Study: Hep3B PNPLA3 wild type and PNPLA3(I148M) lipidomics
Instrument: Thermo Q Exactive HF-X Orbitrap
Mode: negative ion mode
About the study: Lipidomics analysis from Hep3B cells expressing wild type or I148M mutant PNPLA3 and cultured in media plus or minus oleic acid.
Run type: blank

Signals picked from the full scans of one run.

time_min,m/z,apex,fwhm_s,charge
13.59,492.8995,1.6e4,15,-
13.59,365.8839,1.3e4,14,-
13.59,479.4472,1.1e4,5,-
13.59,499.1576,1.0e4,7,-
13.61,260.0360,1.6e4,14,-
13.61,277.1446,1.6e4,29,-
13.62,858.5743,1.9e4,7,-
13.62,257.1761,1.6e4,14,-
13.62,215.1380,1.5e4,37,-
13.62,829.5935,1.2e4,6,-
13.64,493.4634,1.5e4,6,-
13.64,672.8591,1.5e4,9,-
13.64,328.9034,1.1e4,7,-
13.65,774.6404,1.6e4,11,-
13.65,530.3099,1.5e4,6,-
13.68,857.5714,2.3e4,19,-
13.68,510.8817,1.4e4,5,-
13.68,572.9241,1.1e4,5,-
13.70,816.6072,1.9e4,47,-
13.70,272.8609,1.8e4,7,-
13.70,241.1079,1.6e4,12,-
13.70,336.9419,1.4e4,26,-
13.70,606.9490,9.7e3,5,-
13.71,257.1394,1.4e4,19,-
13.71,286.0268,1.2e4,10,-
13.71,512.4763,1.1e4,8,-
13.71,313.1650,1.1e4,5,-
13.73,841.6297,1.9e4,7,-
13.74,295.9515,1.4e4,15,-
13.74,691.5557,1.4e4,15,-
13.74,670.8618,1.3e4,12,-
13.74,560.8859,1.3e4,5,-
13.76,258.9171,1.2e4,4,-
13.77,440.4193,3.6e4,131,-
13.77,226.9847,1.7e4,6,-
13.77,713.1377,1.2e4,12,-
13.79,1121.8751,1.5e4,14,-
13.79,734.8409,1.4e4,13,-
13.79,212.8814,1.2e4,11,-
13.80,235.0848,1.8e4,45,-
13.80,257.1759,1.5e4,5,-
13.80,246.0926,1.5e4,28,-
13.80,242.9058,1.4e4,13,-
13.80,204.0411,1.3e4,5,-
13.82,504.9369,2.5e4,48,-
13.82,484.4457,1.9e4,23,-
13.82,330.0362,1.8e4,11,-
13.82,383.3530,1.3e4,13,-
13.82,583.5310,1.1e4,15,-
13.83,228.9634,1.7e4,39,-
13.83,396.8910,1.6e4,31,-
13.83,717.6107,1.5e4,17,-
13.85,249.0323,1.7e4,19,-
13.85,312.8881,1.7e4,23,-
13.85,640.8430,1.7e4,32,-
13.85,424.9112,1.5e4,13,-
13.85,404.9294,1.4e4,7,-
13.85,760.8454,1.3e4,13,-
13.85,213.0766,1.2e4,5,-
13.85,676.8815,1.1e4,7,-
13.86,313.1650,1.3e4,10,-
13.86,247.9824,1.1e4,6,-
13.88,497.4581,1.9e4,24,-
13.88,215.0046,1.3e4,8,-
13.88,333.9385,1.3e4,10,-
13.88,559.4398,1.1e4,10,-
13.89,722.5887,2.1e4,51,-
13.89,800.6123,1.9e4,14,-
13.89,239.1286,1.4e4,26,-
13.89,724.8730,1.4e4,5,-
13.89,334.9975,1.3e4,13,-
13.91,670.8637,1.6e4,5,-
13.91,302.8329,1.5e4,7,-
13.91,1144.8503,1.4e4,11,-
13.91,666.8443,1.3e4,5,-
13.91,565.5571,1.3e4,10,-
13.91,742.5955,1.2e4,19,-
13.92,1315.2957,3.5e4,5,-
13.92,602.8751,1.8e4,12,-
13.92,239.9029,1.8e4,10,-
13.92,608.8935,1.7e4,12,-
13.92,229.0900,1.5e4,37,-
13.92,277.1447,1.4e4,9,-
13.92,283.1916,1.4e4,16,-
13.92,243.9532,1.4e4,14,-
13.92,442.8944,1.3e4,12,-
13.94,1248.3097,1.9e4,5,-
13.94,215.0922,1.6e4,14,-
13.94,524.5131,1.3e4,21,-
13.95,598.8559,2.0e4,18,-
13.95,210.8837,1.8e4,42,-
13.95,530.3100,1.5e4,23,-
13.95,712.8419,1.4e4,13,-
13.95,466.9002,1.4e4,16,-
13.95,298.9573,1.2e4,9,-
13.97,216.9807,1.9e4,33,-
13.98,328.1281,1.7e4,56,-
13.98,336.9418,1.5e4,48,-
13.98,258.9173,9.9e3,6,-
14.00,488.8937,2.1e4,57,-
14.00,204.0411,1.5e4,14,-
14.00,203.9361,1.4e4,5,-
14.00,373.0501,1.4e4,4,-
14.01,497.4581,2.3e4,64,-
14.01,229.9370,2.2e4,50,-
14.01,294.9823,1.8e4,20,-
14.01,845.5357,1.8e4,21,-
14.01,566.9044,1.7e4,15,-
14.01,229.1080,1.5e4,26,-
14.03,387.1029,1.9e4,45,-
14.03,651.5206,1.4e4,5,-
14.03,250.9811,1.3e4,14,-
14.03,295.9523,1.3e4,13,-
14.03,328.9035,1.2e4,5,-
14.03,212.8816,1.1e4,10,-
14.04,534.8874,2.0e4,11,-
14.04,271.2281,1.8e4,17,-
14.04,578.8695,1.3e4,9,-
14.04,368.8896,1.2e4,6,-
14.06,302.8282,1.9e4,32,-
14.06,691.5548,1.7e4,6,-
14.06,257.1759,1.6e4,15,-
14.06,224.9989,1.1e4,10,-
14.07,846.5999,2.1e4,25,-
14.07,364.8805,1.5e4,11,-
14.07,472.0817,1.1e4,7,-
14.09,1055.8978,2.7e4,10,-
14.09,274.0881,1.6e4,43,-
14.09,272.8608,1.6e4,13,-
14.09,761.6037,1.6e4,21,-
14.09,242.9058,1.4e4,58,-
14.09,243.4961,1.2e4,6,-
14.10,760.5858,2.1e4,8,-
14.10,858.5739,1.8e4,8,-
14.10,356.9240,1.7e4,23,-
14.10,298.1565,1.4e4,6,-
14.10,404.9296,1.4e4,10,-
14.12,1056.9020,2.9e4,8,-
14.12,215.0046,1.7e4,8,-
14.12,1170.8774,1.5e4,8,-
14.12,269.2123,1.5e4,12,-
14.12,230.9097,1.4e4,12,-
14.12,872.6266,1.4e4,9,-
14.12,688.9586,1.3e4,7,-
14.12,227.1287,1.1e4,5,-
14.13,1124.8876,2.8e4,11,-
14.13,280.0551,1.3e4,9,-
14.15,221.1544,1.7e4,14,-
14.15,248.8888,1.5e4,12,-
14.16,326.9049,1.7e4,12,-
14.16,229.1079,1.7e4,16,-
14.16,465.4313,1.5e4,12,-
14.16,493.4630,1.4e4,27,-
14.16,328.9033,1.2e4,8,-
14.19,608.8941,2.0e4,16,-
14.19,306.9191,1.9e4,62,-
14.19,675.5606,1.9e4,13,-
14.19,862.5948,1.8e4,35,-
14.19,800.6112,1.8e4,16,-
14.19,538.9597,1.7e4,18,-
14.19,567.5364,1.6e4,12,-
14.19,560.8863,1.6e4,8,-
14.21,572.4319,2.2e4,9,-
14.21,571.4977,1.6e4,13,-
14.21,297.1616,1.6e4,10,-
14.21,383.3534,1.3e4,11,-
14.22,733.6079,3.0e4,9,-
14.22,215.0923,1.8e4,32,-
14.22,816.6065,1.8e4,24,-
14.22,430.0690,1.4e4,20,-
14.24,795.6341,1.8e4,75,-
14.24,718.8568,1.6e4,15,-
14.24,665.6216,1.5e4,4,-
14.24,583.5318,1.4e4,14,-
14.25,755.5840,2.7e4,12,-
14.25,239.1288,1.8e4,10,-
14.25,402.9847,1.4e4,30,-
14.25,688.9582,1.2e4,4,-
14.27,773.6422,1.8e4,21,-
14.27,559.4403,1.5e4,11,-
14.28,424.9113,1.5e4,29,-
14.28,323.1225,1.2e4,6,-
14.30,283.1918,1.9e4,14,-
14.30,243.1237,1.6e4,24,-
14.30,640.8413,1.4e4,15,-
14.31,250.9814,1.7e4,15,-
14.31,602.8753,1.7e4,42,-
14.31,294.9823,1.5e4,8,-
14.31,364.8802,1.3e4,7,-
14.31,676.8812,1.3e4,8,-
14.31,373.0502,1.2e4,11,-
14.33,1098.8626,1.7e4,12,-
14.33,538.5289,1.3e4,10,-
14.34,387.1031,1.8e4,13,-
14.34,242.9213,1.8e4,37,-
14.34,571.4978,1.4e4,8,-
14.34,296.9813,9.6e3,8,-
14.36,696.5067,2.3e4,17,-
14.36,248.8885,1.8e4,16,-
14.36,302.8277,1.5e4,7,-
14.36,204.0411,1.5e4,13,-
14.36,724.8737,1.5e4,12,-
14.37,824.6270,2.4e4,95,-
14.37,555.4983,2.2e4,53,-
14.37,334.9974,1.8e4,20,-
14.37,525.4897,1.6e4,8,-
14.37,203.9361,1.2e4,9,-
14.37,212.8814,1.1e4,10,-
14.39,598.8552,2.4e4,12,-
14.39,686.8399,2.3e4,10,-
14.39,858.5742,1.7e4,9,-
14.39,528.4697,1.6e4,5,-
14.39,466.8991,1.4e4,6,-
14.39,215.0046,1.3e4,24,-
14.40,841.6285,2.1e4,26,-
14.40,313.1651,1.5e4,6,-
14.40,651.5209,1.4e4,14,-
14.40,224.9990,1.1e4,9,-
14.42,530.3099,1.8e4,14,-
14.42,841.5818,1.4e4,6,-
14.43,340.2033,2.1e4,134,-
14.43,216.9807,1.5e4,20,-
14.43,246.0929,1.3e4,7,-
14.43,464.9551,1.3e4,7,-
14.43,239.9027,1.3e4,12,-
14.45,796.5916,1.6e4,15,-
14.45,685.5063,1.5e4,26,-
14.45,394.8923,1.4e4,15,-
14.45,676.8815,1.1e4,4,-
14.46,286.0268,1.4e4,12,-
14.48,462.8801,2.1e4,73,-
14.48,534.8874,1.8e4,17,-
14.48,257.1760,1.6e4,8,-
14.49,826.6377,1.6e4,11,-
14.49,1008.9015,1.5e4,6,-
14.51,531.4083,1.8e4,21,-
14.51,365.8839,1.7e4,20,-
14.52,760.8438,1.9e4,10,-
14.52,742.5954,1.6e4,20,-
14.52,761.6041,1.6e4,9,-
14.52,420.9064,1.4e4,8,-
14.54,372.9017,3.6e4,27,-
14.54,743.6340,3.1e4,26,-
14.54,717.6118,2.1e4,29,-
14.54,209.9264,1.8e4,19,-
14.54,1030.8760,1.8e4,15,-
14.54,396.8908,1.8e4,14,-
14.54,374.9068,1.6e4,11,-
14.54,201.9402,1.3e4,6,-
14.55,312.8883,1.8e4,24,-
14.55,297.1618,1.3e4,11,-
14.55,326.9736,1.2e4,8,-
14.57,482.8769,2.0e4,46,-
14.57,691.5556,1.9e4,9,-
14.57,472.9173,1.6e4,38,-
14.58,294.1796,2.2e4,33,-
14.58,612.5667,1.8e4,5,-
14.58,328.1279,1.7e4,5,-
14.58,402.9846,1.7e4,31,-
14.58,228.9633,1.5e4,10,-
14.58,270.8599,1.5e4,7,-
14.58,455.1535,1.0e4,8,-
14.60,779.5935,3.4e4,14,-
14.60,473.2827,2.4e4,116,-
14.60,356.9239,2.4e4,16,-
14.60,404.9295,2.3e4,20,-
14.60,796.5903,2.0e4,6,-
14.60,711.6043,2.0e4,9,-
14.60,566.9047,2.0e4,37,-
14.60,640.8425,1.6e4,14,-
14.60,825.5821,1.5e4,9,-
14.60,311.2229,1.2e4,6,-
14.61,618.8516,2.9e4,67,-
14.61,760.5859,1.9e4,39,-
14.61,294.9822,1.8e4,37,-
14.61,295.9519,1.6e4,33,-
14.61,816.6077,1.4e4,9,-
14.61,507.4783,1.4e4,11,-
14.63,260.0357,1.2e4,8,-
14.64,795.6342,2.5e4,67,-
14.64,780.5956,2.1e4,6,-
14.64,277.1445,1.7e4,6,-
14.66,233.1545,2.3e4,60,-
14.66,512.4765,1.6e4,14,-
14.66,242.9213,1.6e4,9,-
14.67,721.5411,1.6e4,6,-
14.67,243.9532,1.2e4,10,-
14.70,650.8685,3.0e4,60,-
14.70,552.5441,1.8e4,5,-
14.70,371.1527,1.5e4,10,-
14.70,455.1542,1.2e4,4,-
14.72,826.6371,2.0e4,13,-
14.72,479.4474,1.5e4,12,-
14.72,464.9554,1.4e4,6,-
14.72,374.9069,1.4e4,12,-
14.73,243.1236,1.9e4,24,-
14.73,482.8767,1.8e4,43,-
14.73,534.8872,1.7e4,14,-
14.76,1098.8637,1.7e4,4,-
14.76,685.5051,1.6e4,5,-
14.76,322.8868,1.4e4,8,-
14.78,201.9405,2.0e4,9,-
14.78,696.5068,1.7e4,19,-
14.78,504.8658,1.7e4,9,-
14.78,280.0552,1.3e4,4,-
14.79,1389.3145,3.3e4,4,1
14.79,699.6171,1.9e4,28,-
14.79,797.6452,1.8e4,9,-
14.79,313.1651,1.5e4,9,-
14.79,204.9565,1.4e4,5,-
14.81,567.5360,2.0e4,27,-
14.81,800.6122,2.0e4,16,-
14.81,530.3105,1.7e4,22,-
14.81,333.0953,1.6e4,6,-
14.81,510.8806,1.4e4,10,-
14.81,871.6242,1.4e4,9,-
14.82,488.8938,2.2e4,20,-
14.82,306.9192,2.2e4,21,-
14.82,572.8543,1.6e4,15,-
14.82,644.8512,1.3e4,7,-
14.84,824.6273,2.1e4,24,-
14.84,226.9847,1.5e4,12,-
14.84,258.9174,1.3e4,10,-
14.85,857.5717,2.8e4,77,-
14.85,277.1446,1.8e4,13,-
14.85,210.8836,1.6e4,8,-
14.85,249.0314,1.5e4,13,-
14.85,229.0898,1.5e4,19,-
14.85,297.1618,1.5e4,11,-
14.85,691.5552,1.4e4,5,-
14.85,396.8913,1.4e4,6,-
14.85,248.8859,1.4e4,12,-
14.85,299.2595,1.3e4,13,-
14.85,371.9012,1.1e4,7,-
14.87,598.8559,1.7e4,25,-
14.87,472.0825,1.5e4,10,-
14.87,216.9808,1.1e4,12,-
14.88,512.4769,1.6e4,6,-
14.88,272.8609,1.6e4,18,-
14.90,1144.8521,1.8e4,7,-
14.90,799.5697,1.8e4,7,-
14.90,1046.8641,1.6e4,11,-
14.90,414.8897,1.3e4,4,-
14.91,685.5894,2.3e4,10,-
14.91,218.9633,1.2e4,5,-
14.93,285.2074,1.5e4,14,-
14.94,365.8840,1.7e4,27,-
14.94,328.1280,1.7e4,15,-
14.94,213.0765,1.2e4,6,-
14.96,230.9038,2.6e4,16,-
14.96,635.5055,2.1e4,5,-
14.96,773.6419,1.7e4,7,-
14.96,420.9060,1.6e4,22,-
14.96,685.5065,1.5e4,8,-
14.96,273.0341,1.4e4,25,-
14.99,214.5116,3.3e4,8,-
14.99,334.9973,1.7e4,25,-
14.99,521.9132,1.5e4,5,-
14.99,204.0410,1.3e4,15,-
15.00,718.8567,1.8e4,11,-
15.00,336.9416,1.6e4,19,-
15.00,315.1158,1.6e4,9,-
15.00,492.8990,1.5e4,25,-
15.02,211.0972,2.6e4,15,-
15.02,717.6116,2.3e4,58,-
15.02,298.1564,1.8e4,13,-
15.02,404.9295,1.8e4,13,-
15.02,215.1380,1.7e4,24,-
15.02,295.9522,1.7e4,15,-
15.02,379.1562,1.7e4,12,-
15.03,401.0827,2.5e4,49,-
15.03,239.9028,1.9e4,25,-
15.05,724.8731,2.5e4,15,-
15.05,229.1443,2.4e4,65,-
15.05,472.9172,2.0e4,32,-
15.05,229.1079,1.6e4,48,-
15.05,464.9551,1.6e4,18,-
15.05,396.8908,1.4e4,8,-
15.05,1076.8879,1.4e4,7,-
15.06,426.4039,1.8e4,14,-
15.06,394.8922,1.5e4,29,-
15.06,373.0504,1.2e4,16,-
15.08,604.8722,2.5e4,77,-
15.08,560.8864,1.8e4,16,-
15.09,398.9124,1.4e4,10,-
15.11,374.9067,2.0e4,12,-
15.11,383.3534,1.8e4,7,-
15.11,364.8802,1.6e4,20,-
15.11,330.0362,1.1e4,9,-
15.12,436.9495,2.3e4,72,-
15.12,286.0270,2.2e4,28,-
15.12,566.9048,2.1e4,17,-
15.12,799.5699,2.0e4,27,-
15.12,559.4403,1.9e4,7,-
15.12,257.1759,1.9e4,32,-
15.12,209.9265,1.7e4,12,-
15.14,504.8660,1.8e4,10,-
15.15,598.8567,1.8e4,10,-
15.15,203.9361,1.5e4,13,-
15.15,260.9929,1.4e4,11,-
